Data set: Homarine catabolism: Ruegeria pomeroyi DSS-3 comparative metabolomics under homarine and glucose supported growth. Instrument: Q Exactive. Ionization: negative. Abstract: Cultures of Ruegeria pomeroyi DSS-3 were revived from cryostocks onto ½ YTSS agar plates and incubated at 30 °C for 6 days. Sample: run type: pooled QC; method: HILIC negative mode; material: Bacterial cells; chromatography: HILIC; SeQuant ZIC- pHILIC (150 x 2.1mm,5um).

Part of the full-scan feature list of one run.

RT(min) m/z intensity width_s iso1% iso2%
1.82 61.0164 1.1e5 2 - -
1.82 136.0504 8.8e4 3 - -
1.82 129.0545 6.7e4 11 - -
1.83 61.0172 9.9e4 2 - -
1.85 91.0288 2.9e5 8 - -
1.85 199.0063 1.1e5 7 - -
1.85 150.0630 1.2e5 6 - -
1.85 61.0006 8.9e4 12 - -
1.86 159.0837 2.2e5 9 - -
1.87 183.1018 8.6e4 7 - -
1.88 95.9788 2.9e5 5 - -
1.88 136.0504 1.0e5 5 - -
1.88 109.0394 4.1e5 14 - -
1.88 91.0288 3.0e5 2 - -
1.88 82.0397 3.0e5 8 - -
1.89 163.0391 6.6e4 7 - -
1.90 224.9844 2.1e5 9 6 7
1.90 96.9761 2.0e5 8 - -
1.90 98.9544 2.7e5 3 - -
1.90 180.0328 1.1e5 7 - -
1.90 61.0165 7.2e4 1 - -
1.92 98.9477 3.3e5 2 - -
1.93 187.0604 8.5e4 7 - -
1.94 149.0757 2.9e5 2 - -
1.94 171.0111 1.3e5 6 - -
1.94 138.0185 1.5e5 8 - -
1.94 164.0343 6.3e4 6 - -
1.95 93.0333 8.8e4 29 - -
1.95 169.0657 1.3e5 6 14 -
1.95 61.0164 1.1e5 1 - -
1.97 136.0503 7.1e4 1 - -
1.97 61.0167 1.2e5 1 - -
1.98 98.9477 3.1e5 2 - -
1.98 131.0702 1.3e5 6 - -
1.99 90.0085 7.2e4 4 - -
1.99 93.0081 6.3e4 1 - -
2.00 131.0352 1.3e5 3 - -
2.00 61.0167 6.8e4 4 - -
2.01 148.0695 1.3e5 5 - -
2.02 157.0860 7.6e4 15 - -
